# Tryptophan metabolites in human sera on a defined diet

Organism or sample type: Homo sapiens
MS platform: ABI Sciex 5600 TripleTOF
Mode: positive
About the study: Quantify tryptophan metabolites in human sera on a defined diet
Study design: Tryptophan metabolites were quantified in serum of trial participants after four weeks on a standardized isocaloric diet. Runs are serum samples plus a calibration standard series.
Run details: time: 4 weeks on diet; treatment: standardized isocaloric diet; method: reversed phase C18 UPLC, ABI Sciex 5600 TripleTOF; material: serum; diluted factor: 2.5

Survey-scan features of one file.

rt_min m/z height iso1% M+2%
3.11 371.150 1.8e2 - -
3.11 332.099 1.4e2 - -
3.11 292.137 1.3e2 - -
3.11 219.132 1.1e2 - -
3.11 174.096 9.8e1 - -
3.11 141.177 8.9e1 - -
3.15 218.012 4.9e2 - -
3.15 200.117 7.5e1 - -
3.18 274.123 1.3e2 - -
3.18 112.086 1.3e2 - -
3.22 225.099 9.6e2 12 -
3.22 149.074 4.5e2 - -
3.22 302.044 4.4e2 - -
3.22 167.087 4.3e2 - -
3.22 126.976 3.0e2 - -
3.22 121.076 2.9e2 - -
3.22 243.913 1.4e2 - -
3.22 256.029 1.3e2 - -
3.22 235.126 9.5e1 - -
3.22 147.127 9.0e1 - -
3.22 218.951 7.2e1 - -
3.26 121.039 6.3e2 - -
3.26 109.074 2.7e2 - -
3.26 110.070 2.4e2 - -
3.26 127.087 1.8e2 - -
3.26 111.053 1.8e2 - -
3.26 81.076 1.5e2 - -
3.26 158.170 9.5e1 - -
3.30 247.158 4.2e2 - -
3.30 197.149 1.8e2 - -
3.30 309.879 1.8e2 - -
3.30 227.964 1.4e2 - -
3.30 258.132 1.1e2 - -
3.30 189.027 9.1e1 - -
3.30 196.938 8.4e1 - -
3.30 133.114 6.8e1 - -
3.38 139.089 7.1e2 - -
3.38 55.011 2.5e2 - -
3.38 157.101 2.5e2 - -
3.38 141.105 2.1e2 - -
3.38 97.073 1.5e2 - -
3.38 93.078 1.4e2 - -
3.38 111.090 1.4e2 - -
3.38 123.092 1.0e2 - -
3.38 237.971 7.7e1 - -
3.38 74.065 7.2e1 - -
3.41 464.499 6.5e2 - -
3.41 177.967 5.3e2 - -
3.41 136.935 3.6e2 - -
3.41 203.113 3.4e2 - -
3.41 212.997 3.2e2 - -
3.41 220.136 3.0e2 - -
3.41 216.111 2.9e2 - -
3.41 235.197 2.7e2 - -
3.41 391.336 2.7e2 - -
3.41 187.079 2.6e2 - -
3.41 268.997 2.5e2 - -
3.41 155.098 2.3e2 - -
3.41 288.935 2.3e2 - -
3.41 197.938 2.2e2 - -
3.41 171.017 2.2e2 - -
3.41 101.068 1.8e2 - -
3.41 150.089 1.6e2 - -
3.41 161.987 1.6e2 - -
3.41 145.064 1.5e2 - -
3.41 355.155 1.5e2 - -
3.41 113.044 1.5e2 - -
3.41 355.115 1.4e2 - -
3.41 381.327 1.4e2 - -
3.41 171.167 1.3e2 - -
3.41 253.209 1.3e2 - -
3.41 135.093 1.3e2 - -
3.41 156.118 1.3e2 - -
3.41 163.092 1.2e2 - -
3.41 191.123 1.0e2 - -
3.41 223.087 9.6e1 - -
3.41 211.169 9.4e1 - -
3.41 105.963 8.9e1 - -
3.41 151.126 8.8e1 - -
3.41 165.107 7.8e1 - -
3.41 157.007 7.2e1 - -
3.41 111.126 6.8e1 - -
3.45 158.134 6.0e2 - -
3.45 169.115 4.5e2 - -
3.45 142.101 3.3e2 - -
3.45 170.099 2.2e2 - -
3.45 145.968 2.0e2 - -
3.45 171.098 1.5e2 - -
3.45 83.056 1.3e2 - -
3.45 143.096 7.2e1 - -
3.49 205.110 3.0e2 - -
3.49 183.096 2.3e2 - -
3.49 132.079 2.2e2 - -
3.49 170.133 1.5e2 - -
3.49 172.151 1.4e2 - -
3.49 135.057 1.2e2 - -
3.49 245.886 1.2e2 - -
3.49 273.927 1.1e2 - -
3.49 82.020 7.1e1 - -
3.53 191.956 1.2e2 - -
